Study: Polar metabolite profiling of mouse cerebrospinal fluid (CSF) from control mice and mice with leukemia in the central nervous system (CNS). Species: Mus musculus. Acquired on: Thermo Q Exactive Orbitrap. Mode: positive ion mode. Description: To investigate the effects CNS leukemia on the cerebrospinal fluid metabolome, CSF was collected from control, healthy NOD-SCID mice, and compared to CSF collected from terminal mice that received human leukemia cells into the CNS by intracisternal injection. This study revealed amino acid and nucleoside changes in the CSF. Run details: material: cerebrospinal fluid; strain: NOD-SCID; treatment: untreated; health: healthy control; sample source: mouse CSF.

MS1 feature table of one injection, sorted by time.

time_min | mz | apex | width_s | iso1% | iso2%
2.49 | 221.201 | 7.0e5 | 10 | - | -
2.49 | 150.055 | 6.3e5 | 19 | - | -
2.49 | 241.070 | 6.1e5 | 16 | - | -
2.49 | 239.978 | 5.7e5 | 14 | - | -
2.49 | 135.055 | 5.5e5 | 24 | - | -
2.49 | 194.084 | 3.6e5 | 22 | - | -
2.49 | 138.079 | 3.2e5 | 6 | - | -
2.49 | 412.129 | 3.1e5 | 13 | - | -
2.51 | 228.086 | 2.3e6 | 46 | - | -
2.51 | 168.078 | 2.0e6 | 13 | - | -
2.51 | 214.107 | 2.0e6 | 18 | - | -
2.51 | 117.070 | 5.2e5 | 14 | - | -
2.51 | 123.091 | 4.6e5 | 18 | - | -
2.51 | 351.081 | 4.4e5 | 18 | - | -
2.51 | 461.220 | 2.6e5 | 11 | - | -
2.54 | 136.063 | 2.4e6 | 14 | - | -
2.54 | 97.076 | 2.2e6 | 16 | - | -
2.54 | 172.133 | 2.0e6 | 24 | - | -
2.54 | 167.074 | 2.0e6 | 14 | - | -
2.54 | 249.086 | 1.5e6 | 22 | - | -
2.54 | 181.026 | 1.1e6 | 13 | - | -
2.54 | 148.087 | 9.0e5 | 40 | - | -
2.54 | 201.098 | 8.4e5 | 22 | - | -
2.54 | 271.055 | 8.2e5 | 18 | - | -
2.54 | 193.078 | 7.5e5 | 18 | - | -
2.54 | 199.096 | 4.4e5 | 19 | - | -
2.54 | 193.097 | 3.4e5 | 27 | - | -
2.54 | 227.138 | 2.5e5 | 13 | - | -
2.54 | 339.118 | 2.4e5 | 8 | - | -
2.57 | 198.052 | 5.2e5 | 13 | - | -
2.59 | 253.091 | 1.5e6 | 37 | - | -
2.59 | 85.040 | 5.9e5 | 21 | - | -
2.62 | 157.072 | 1.5e6 | 14 | - | -
2.62 | 345.162 | 6.0e5 | 29 | - | -
2.62 | 240.114 | 4.6e5 | 8 | - | -
2.62 | 324.090 | 4.4e5 | 43 | - | -
2.62 | 156.102 | 4.0e5 | 29 | - | -
2.62 | 167.024 | 3.7e5 | 10 | - | -
2.62 | 284.105 | 3.6e5 | 26 | - | -
2.62 | 325.156 | 2.3e5 | 6 | - | -
2.62 | 280.092 | 2.3e5 | 13 | - | -
2.65 | 279.097 | 2.0e6 | 32 | 16 | -
2.65 | 303.199 | 1.5e6 | 19 | - | -
2.65 | 189.098 | 1.3e6 | 24 | - | -
2.65 | 219.109 | 1.1e6 | 16 | - | -
2.65 | 114.066 | 8.7e5 | 24 | - | -
2.65 | 253.191 | 6.1e5 | 21 | - | -
2.65 | 175.086 | 5.1e5 | 18 | - | -
2.65 | 254.075 | 4.0e5 | 30 | - | -
2.65 | 276.195 | 3.8e5 | 70 | - | -
2.65 | 339.081 | 3.3e5 | 24 | - | -
2.65 | 298.111 | 1.9e5 | 13 | - | -
2.67 | 127.050 | 1.9e6 | 13 | - | -
2.67 | 116.016 | 1.6e6 | 11 | - | -
2.67 | 227.055 | 1.1e6 | 13 | - | -
2.67 | 273.130 | 1.1e6 | 30 | - | -
2.67 | 183.113 | 6.0e5 | 34 | - | -
2.67 | 322.102 | 5.2e5 | 45 | - | -
2.67 | 113.034 | 4.5e5 | 10 | - | -
2.67 | 380.224 | 4.1e5 | 22 | - | -
2.67 | 437.046 | 3.3e5 | 16 | - | -
2.67 | 72.081 | 2.8e5 | 51 | - | -
2.67 | 301.138 | 2.6e5 | 16 | - | -
2.67 | 226.180 | 2.2e5 | 21 | - | -
2.70 | 155.118 | 2.2e6 | 16 | - | -
2.70 | 168.123 | 1.8e6 | 16 | - | -
2.70 | 187.082 | 1.3e6 | 21 | - | -
2.70 | 305.156 | 9.5e5 | 27 | - | -
2.70 | 350.214 | 8.1e5 | 24 | - | -
2.70 | 295.092 | 6.7e5 | 43 | - | -
2.70 | 127.039 | 6.1e5 | 14 | - | -
2.70 | 308.069 | 6.0e5 | 34 | - | -
2.70 | 89.060 | 5.8e5 | 18 | - | -
2.70 | 242.102 | 5.7e5 | 56 | - | -
2.70 | 294.213 | 5.1e5 | 19 | - | -
2.70 | 233.092 | 4.7e5 | 54 | - | -
2.70 | 293.156 | 4.5e5 | 22 | - | -
2.70 | 397.154 | 4.4e5 | 19 | - | -
2.70 | 261.130 | 3.7e5 | 22 | - | -
2.70 | 159.149 | 3.7e5 | 86 | - | -
2.70 | 157.170 | 3.6e5 | 27 | - | -
2.70 | 208.016 | 3.3e5 | 16 | - | -
2.70 | 275.123 | 2.9e5 | 27 | - | -
2.70 | 137.107 | 2.6e5 | 11 | - | -
2.73 | 182.081 | 1.8e6 | 50 | - | -
2.73 | 165.048 | 1.4e6 | 13 | - | -
2.73 | 110.060 | 9.5e5 | 18 | - | -
2.73 | 256.073 | 7.8e5 | 19 | - | -
2.73 | 218.102 | 5.3e5 | 18 | - | -
2.73 | 234.206 | 4.5e5 | 22 | - | -
2.73 | 157.133 | 4.1e5 | 61 | - | -
2.73 | 196.154 | 3.7e5 | 13 | - | -
2.73 | 272.112 | 3.7e5 | 14 | - | -
2.73 | 436.341 | 2.9e5 | 10 | - | -
2.73 | 303.140 | 2.6e5 | 6 | - | -
2.75 | 183.076 | 2.1e6 | 64 | 10 | -
2.75 | 250.118 | 1.6e6 | 72 | - | -
2.75 | 170.044 | 7.7e5 | 14 | - | -
2.75 | 198.112 | 4.7e5 | 34 | - | -
2.75 | 367.078 | 4.3e5 | 34 | - | -
2.75 | 293.112 | 3.2e5 | 6 | - | -
2.75 | 284.095 | 3.2e5 | 11 | - | -
2.75 | 289.129 | 2.7e5 | 14 | - | -
2.75 | 249.134 | 2.7e5 | 21 | - | -
2.75 | 326.143 | 2.5e5 | 19 | - | -
2.75 | 155.106 | 2.4e5 | 16 | - | -
2.75 | 208.206 | 2.3e5 | 11 | - | -
2.78 | 100.076 | 2.1e6 | 24 | - | -
2.78 | 124.063 | 1.4e6 | 24 | - | -
2.78 | 213.123 | 1.0e6 | 32 | - | -
2.78 | 253.081 | 8.2e5 | 19 | - | -
2.78 | 250.091 | 6.2e5 | 26 | - | -
2.78 | 205.097 | 5.9e5 | 24 | - | -
2.78 | 300.107 | 4.7e5 | 14 | - | -
2.78 | 161.071 | 3.1e5 | 29 | - | -
2.78 | 206.138 | 3.1e5 | 10 | - | -
2.78 | 115.050 | 3.0e5 | 14 | - | -
2.78 | 258.070 | 2.6e5 | 13 | - | -
2.78 | 185.055 | 2.1e5 | 13 | - | -
2.81 | 140.034 | 9.2e5 | 19 | - | -
2.81 | 166.050 | 6.6e5 | 38 | - | -
2.81 | 255.049 | 3.5e5 | 10 | - | -
2.81 | 159.121 | 3.5e5 | 19 | - | -
2.81 | 188.055 | 2.7e5 | 21 | - | -
2.81 | 502.040 | 2.6e5 | 18 | - | -
2.81 | 375.173 | 2.0e5 | 13 | - | -
2.83 | 312.118 | 1.8e6 | 27 | - | -
2.83 | 150.102 | 1.6e6 | 22 | - | -
2.83 | 131.081 | 7.3e5 | 16 | - | -
2.83 | 182.044 | 7.1e5 | 29 | - | -
2.83 | 174.112 | 5.4e5 | 24 | - | -
2.83 | 229.104 | 4.7e5 | 34 | - | -
2.83 | 431.383 | 4.5e5 | 73 | - | -
2.83 | 269.132 | 1.9e5 | 14 | - | -
2.86 | 133.076 | 1.6e6 | 24 | - | -
2.86 | 244.081 | 1.2e6 | 37 | - | -
2.86 | 315.138 | 2.7e5 | 21 | - | -
2.86 | 191.164 | 1.9e5 | 18 | - | -
2.89 | 154.097 | 1.3e6 | 18 | - | -
2.89 | 179.081 | 9.8e5 | 43 | - | -
2.89 | 155.074 | 8.0e5 | 21 | - | -
2.89 | 211.107 | 7.6e5 | 49 | - | -
2.89 | 154.086 | 6.3e5 | 49 | - | -
2.89 | 299.087 | 6.3e5 | 22 | - | -
2.89 | 324.146 | 6.1e5 | 35 | - | -
2.89 | 124.112 | 2.4e5 | 10 | - | -
2.89 | 118.065 | 2.1e5 | 10 | - | -
2.91 | 268.128 | 1.5e6 | 40 | - | -
2.91 | 96.044 | 1.5e6 | 10 | - | -
2.91 | 180.065 | 1.4e6 | 18 | - | -
2.91 | 109.076 | 1.2e6 | 24 | - | -
2.91 | 152.082 | 8.6e5 | 22 | - | -
2.91 | 143.045 | 6.8e5 | 13 | - | -
2.91 | 154.990 | 4.0e5 | 6 | - | -
2.91 | 295.057 | 3.7e5 | 45 | - | -
2.91 | 294.136 | 3.0e5 | 24 | - | -
2.91 | 191.101 | 2.8e5 | 11 | - | -
2.91 | 166.061 | 2.6e5 | 11 | - | -
2.94 | 172.096 | 7.4e5 | 30 | - | -
2.94 | 218.175 | 3.7e5 | 18 | - | -
2.94 | 155.132 | 3.0e5 | 14 | - | -
2.94 | 166.086 | 2.5e5 | 21 | - | -
2.97 | 210.076 | 2.1e6 | 16 | - | -
2.97 | 138.055 | 1.8e6 | 29 | - | -
2.97 | 140.070 | 1.6e6 | 38 | - | -
2.97 | 182.092 | 1.1e6 | 21 | - | -
2.97 | 155.076 | 1.1e6 | 13 | - | -
2.97 | 124.039 | 5.4e5 | 24 | - | -
2.97 | 568.991 | 5.2e5 | 37 | - | -
2.97 | 204.050 | 4.7e5 | 14 | - | -
2.97 | 277.138 | 3.9e5 | 11 | - | -
2.97 | 222.060 | 3.8e5 | 18 | - | -
2.97 | 110.071 | 3.7e5 | 10 | - | -
2.97 | 294.108 | 3.4e5 | 96 | - | -
2.97 | 313.121 | 3.2e5 | 49 | - | -
2.97 | 291.141 | 2.9e5 | 19 | - | -
2.97 | 173.081 | 2.6e5 | 22 | - | -
2.97 | 425.238 | 2.3e5 | 18 | - | -
2.99 | 227.066 | 2.4e6 | 30 | - | -
2.99 | 294.054 | 2.3e6 | 45 | - | -
2.99 | 366.074 | 2.1e6 | 38 | - | -
2.99 | 323.086 | 2.0e6 | 50 | - | -
2.99 | 178.097 | 1.5e6 | 24 | - | -
2.99 | 211.071 | 1.5e6 | 22 | - | -
2.99 | 431.036 | 1.5e6 | 32 | 18 | -
2.99 | 280.175 | 1.4e6 | 22 | - | -
2.99 | 281.112 | 1.4e6 | 24 | 19 | -
2.99 | 107.060 | 1.3e6 | 19 | - | -
2.99 | 123.050 | 1.3e6 | 11 | - | -
2.99 | 284.196 | 1.2e6 | 56 | - | -
2.99 | 267.118 | 1.2e6 | 13 | - | -
2.99 | 242.065 | 1.1e6 | 40 | - | -
2.99 | 160.042 | 1.0e6 | 14 | - | -
2.99 | 108.068 | 1.0e6 | 18 | - | -
2.99 | 193.061 | 9.4e5 | 19 | - | -
2.99 | 264.114 | 9.2e5 | 8 | - | -
2.99 | 127.055 | 7.9e5 | 11 | - | -
2.99 | 238.118 | 7.8e5 | 64 | - | -
2.99 | 297.161 | 7.7e5 | 10 | - | -
2.99 | 334.149 | 6.5e5 | 16 | - | -
